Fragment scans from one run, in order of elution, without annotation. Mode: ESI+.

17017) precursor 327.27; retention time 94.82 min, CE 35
310.94; 6.0 / 310.19; 100.0 / 297.19; 12.7 / 292.37; 2.5 / 279.28; 12.2 / 250.31; 8.9 / 248.82; 2.6 / 214.22; 5.3 / 213.00; 2.4 / 207.83; 2.1 / 200.32; 3.1 / 199.25; 2.1 / 189.20; 2.8 / 129.16; 6.5

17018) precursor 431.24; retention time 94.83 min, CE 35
413.26; 64.4 / 403.33; 29.9 / 397.32; 53.5 / 395.59; 41.0 / 362.82; 35.4 / 358.36; 27.1 / 353.23; 24.9 / 343.18; 17.0 / 339.23; 22.1 / 331.22; 32.8 / 321.53; 46.5 / 317.25; 77.4 / 311.25; 100.0 / 301.19; 28.0 / 281.10; 25.4 / 267.16; 35.7 / 245.15; 18.6 / 241.14; 26.9 / 231.14; 23.2 / 196.99; 33.1 / 193.22; 15.2 / 177.05; 23.6

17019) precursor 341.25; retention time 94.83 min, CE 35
327.30; 2.5 / 325.33; 100.0 / 324.73; 11.3 / 314.86; 6.2 / 307.32; 11.3 / 255.03; 2.3 / 249.34; 9.1 / 213.23; 2.3 / 193.06; 6.7 / 146.79; 3.7

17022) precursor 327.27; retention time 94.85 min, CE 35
311.12; 6.3 / 310.20; 100.0 / 297.11; 60.5 / 283.29; 16.9 / 282.22; 5.1 / 279.22; 3.6 / 249.97; 6.4 / 217.29; 5.2 / 213.77; 18.0 / 182.99; 7.1 / 171.75; 7.9 / 158.16; 3.9 / 155.91; 13.8 / 152.18; 5.4 / 125.89; 2.7

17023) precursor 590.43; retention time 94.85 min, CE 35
573.33; 100.0 / 562.82; 8.9 / 533.90; 2.7 / 531.66; 7.9 / 529.18; 3.1 / 485.51; 3.2 / 463.43; 3.6 / 459.45; 4.2 / 444.85; 7.0 / 356.92; 4.1 / 323.55; 3.9 / 291.44; 9.9 / 253.16; 4.9

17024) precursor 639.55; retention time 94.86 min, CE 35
623.25; 19.6 / 621.43; 100.0 / 602.89; 59.1 / 595.27; 10.7 / 579.22; 15.0 / 509.36; 16.2 / 389.46; 14.0 / 214.90; 24.7

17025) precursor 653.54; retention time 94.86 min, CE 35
635.65; 100.0 / 617.06; 4.7 / 599.77; 22.7 / 575.43; 2.9 / 533.11; 8.0 / 525.34; 4.2 / 445.20; 10.3 / 433.41; 13.4 / 430.27; 11.1 / 387.94; 3.8 / 383.51; 34.6 / 368.29; 3.8 / 295.12; 7.3 / 271.15; 7.7 / 265.13; 6.2

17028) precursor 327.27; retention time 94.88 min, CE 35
311.25; 8.4 / 310.33; 100.0 / 297.09; 28.2 / 292.05; 10.3 / 282.33; 6.4 / 279.20; 28.1 / 274.86; 5.0 / 268.29; 2.3 / 250.14; 9.8 / 230.08; 2.4 / 228.20; 2.1 / 227.16; 3.8 / 225.08; 3.8 / 215.25; 2.0 / 185.94; 2.2 / 184.37; 3.5 / 179.27; 2.2 / 143.02; 3.2 / 141.93; 2.4 / 130.06; 6.2 / 111.92; 2.1

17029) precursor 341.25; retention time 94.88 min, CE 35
325.33; 100.0 / 323.00; 5.5 / 315.01; 10.1 / 307.31; 4.9 / 300.94; 2.1 / 290.84; 4.0 / 273.31; 5.4 / 269.18; 2.1 / 249.30; 3.7 / 247.18; 6.7 / 236.84; 2.6 / 228.91; 2.8 / 135.04; 2.7 / 123.03; 3.4

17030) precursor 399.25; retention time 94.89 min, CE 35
381.65; 18.7 / 357.73; 35.4 / 355.26; 100.0 / 283.18; 20.7 / 124.82; 14.0

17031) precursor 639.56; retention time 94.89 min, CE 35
623.37; 16.5 / 621.43; 100.0 / 611.51; 44.5 / 597.59; 22.4 / 595.74; 12.1 / 579.31; 32.1 / 572.33; 32.3 / 570.05; 8.3 / 537.49; 12.5 / 443.53; 8.1 / 440.08; 12.1 / 408.65; 9.6 / 406.54; 22.4 / 389.11; 96.2 / 387.69; 39.5 / 371.41; 9.0 / 369.46; 15.0 / 307.13; 13.1 / 304.48; 9.6 / 287.43; 7.0 / 271.24; 16.1 / 192.98; 16.2

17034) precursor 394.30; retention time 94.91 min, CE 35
377.05; 26.6 / 375.98; 20.3 / 352.97; 16.9 / 326.25; 20.5 / 298.14; 39.0 / 291.29; 88.1 / 269.17; 100.0 / 226.52; 15.2 / 184.99; 41.1 / 175.92; 79.5 / 166.85; 34.5 / 160.90; 41.4 / 142.04; 74.2 / 112.53; 22.2

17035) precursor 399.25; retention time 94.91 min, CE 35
382.23; 17.9 / 381.36; 81.8 / 358.09; 28.9 / 355.34; 28.9 / 339.91; 21.2 / 339.31; 14.3 / 329.94; 28.0 / 312.43; 49.0 / 285.40; 21.9 / 284.42; 14.8 / 283.66; 100.0 / 277.35; 17.2 / 253.22; 25.0 / 251.10; 17.2 / 241.10; 48.7 / 228.84; 13.5 / 228.09; 16.4 / 213.15; 15.0 / 212.15; 16.6 / 144.02; 40.3 / 140.88; 13.5 / 125.07; 25.5

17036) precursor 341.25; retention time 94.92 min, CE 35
326.01; 4.5 / 325.18; 100.0 / 323.42; 2.6 / 307.28; 5.8 / 299.08; 2.7 / 273.16; 2.6 / 255.32; 4.0 / 252.39; 2.6 / 249.23; 3.6 / 242.41; 2.8

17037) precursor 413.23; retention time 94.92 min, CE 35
396.18; 30.3 / 395.19; 98.6 / 372.04; 44.5 / 327.18; 9.3 / 325.33; 14.1 / 307.46; 16.1 / 305.28; 34.8 / 301.20; 43.6 / 295.16; 6.3 / 293.34; 14.5 / 291.23; 100.0 / 281.26; 17.8 / 276.47; 19.0 / 262.03; 23.1 / 251.50; 14.6 / 241.14; 8.9 / 239.34; 19.2 / 221.98; 12.1 / 199.39; 11.5 / 192.15; 21.6 / 189.54; 24.3 / 143.02; 13.5

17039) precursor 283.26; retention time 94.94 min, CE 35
265.26; 100.0 / 247.29; 43.6 / 241.23; 4.2 / 237.31; 3.5 / 227.01; 5.5 / 225.03; 9.9 / 216.90; 4.8 / 205.23; 10.5 / 199.29; 11.8 / 191.16; 4.6 / 185.15; 9.1 / 179.01; 10.1 / 177.04; 6.2 / 165.21; 4.0 / 163.16; 6.3 / 149.04; 7.2 / 137.23; 2.9 / 135.18; 13.6 / 122.94; 5.5 / 121.04; 6.7 / 101.08; 11.8 / 96.93; 8.6

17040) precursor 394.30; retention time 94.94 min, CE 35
377.31; 16.0 / 376.52; 17.7 / 358.98; 100.0 / 353.51; 47.5 / 349.40; 50.2 / 327.24; 47.0 / 271.14; 30.3 / 249.01; 9.2 / 237.45; 31.6 / 235.49; 22.5 / 143.80; 27.3

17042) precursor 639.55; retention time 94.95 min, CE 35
622.45; 52.3 / 621.49; 33.1 / 612.50; 43.5 / 611.39; 27.3 / 590.39; 36.3 / 577.86; 20.4 / 553.24; 86.9 / 406.65; 22.3 / 389.32; 100.0 / 387.61; 82.9 / 371.31; 16.5 / 275.26; 12.7 / 250.23; 39.7 / 233.26; 64.4 / 230.95; 42.6 / 201.01; 76.7

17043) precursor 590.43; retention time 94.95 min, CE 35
573.25; 100.0 / 572.35; 32.7 / 554.87; 4.4 / 545.89; 8.1 / 529.44; 12.6 / 498.28; 2.7 / 474.63; 10.8 / 353.18; 6.6 / 335.08; 6.3 / 268.25; 3.3 / 191.14; 5.2

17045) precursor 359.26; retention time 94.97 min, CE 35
341.32; 100.0 / 323.27; 3.3 / 317.51; 2.4 / 315.15; 3.7 / 311.09; 2.2 / 285.36; 3.0 / 265.38; 4.8 / 251.20; 29.6 / 247.28; 10.8 / 233.31; 8.4 / 110.88; 2.3

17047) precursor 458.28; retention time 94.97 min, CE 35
458.06; 23.0 / 441.15; 52.6 / 440.32; 100.0 / 439.44; 39.3 / 430.26; 17.1 / 427.33; 13.7 / 422.94; 15.9 / 417.33; 22.9 / 412.32; 40.3 / 411.37; 13.7 / 353.26; 39.5 / 278.82; 31.2 / 259.26; 13.6 / 255.12; 17.9 / 203.02; 37.9 / 147.09; 8.8

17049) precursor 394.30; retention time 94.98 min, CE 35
379.98; 77.8 / 377.11; 72.7 / 358.32; 99.9 / 265.27; 51.8 / 142.92; 100.0

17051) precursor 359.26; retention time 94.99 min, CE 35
341.34; 100.0 / 265.29; 17.5 / 251.20; 28.6 / 211.00; 2.5

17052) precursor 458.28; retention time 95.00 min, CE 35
441.05; 28.4 / 440.15; 100.0 / 427.18; 17.9 / 422.10; 10.4 / 421.36; 8.5 / 417.22; 5.9 / 413.34; 14.1 / 412.43; 3.5 / 409.27; 18.4 / 404.96; 4.9 / 391.47; 7.3 / 389.28; 4.0 / 382.24; 8.7 / 375.52; 7.6 / 366.01; 24.8 / 348.24; 12.5 / 337.12; 5.4 / 335.50; 17.8 / 331.93; 6.6 / 282.96; 10.3 / 206.20; 9.9 / 152.99; 22.9

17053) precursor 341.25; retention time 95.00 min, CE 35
323.23; 100.0 / 305.32; 3.5 / 299.00; 2.9 / 297.39; 5.0 / 295.10; 2.7 / 257.11; 2.0 / 253.20; 3.0 / 247.11; 3.0 / 223.35; 2.6 / 215.13; 2.3 / 210.83; 8.6 / 190.76; 2.5 / 186.97; 6.1 / 173.04; 4.1 / 156.92; 3.1 / 149.07; 2.5 / 142.98; 2.6

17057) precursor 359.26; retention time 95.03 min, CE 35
341.36; 100.0 / 323.02; 4.8 / 315.41; 2.9 / 265.45; 6.7 / 251.29; 31.0 / 233.16; 2.8 / 224.84; 2.2 / 215.03; 2.7 / 213.08; 2.4 / 132.99; 3.8

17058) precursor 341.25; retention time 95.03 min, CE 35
325.32; 4.0 / 324.26; 6.2 / 323.30; 100.0 / 313.20; 2.5 / 305.48; 4.6 / 299.31; 4.8 / 295.28; 5.0 / 287.37; 6.9 / 280.93; 3.4 / 211.14; 2.2 / 209.22; 2.1 / 205.12; 4.0 / 187.03; 4.5 / 172.97; 11.5 / 135.09; 2.8

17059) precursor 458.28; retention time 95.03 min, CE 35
440.90; 8.3 / 440.08; 100.0 / 426.77; 43.1 / 425.96; 24.8 / 422.80; 3.7 / 421.99; 7.9 / 414.50; 6.1 / 412.45; 45.4 / 409.26; 24.6 / 404.96; 20.9 / 400.18; 7.8 / 391.21; 8.5 / 354.61; 13.2 / 353.34; 12.9 / 276.06; 6.6 / 235.33; 11.0 / 207.17; 4.2 / 147.26; 14.8

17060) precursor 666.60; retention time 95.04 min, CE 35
649.64; 100.0 / 635.64; 72.0 / 607.13; 97.7 / 354.38; 29.0 / 291.25; 30.2

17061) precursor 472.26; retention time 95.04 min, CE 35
454.44; 27.5 / 453.74; 11.6 / 453.03; 100.0 / 436.71; 35.6 / 430.90; 11.6 / 426.38; 13.8 / 381.39; 48.9 / 335.38; 46.1 / 218.90; 48.9 / 150.77; 13.8

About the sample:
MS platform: LTQ-FT (Thermo Fisher Scientific)
This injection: a blank or control run
Data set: Untargeted metabolome analysis of foods using LC-MS (1)
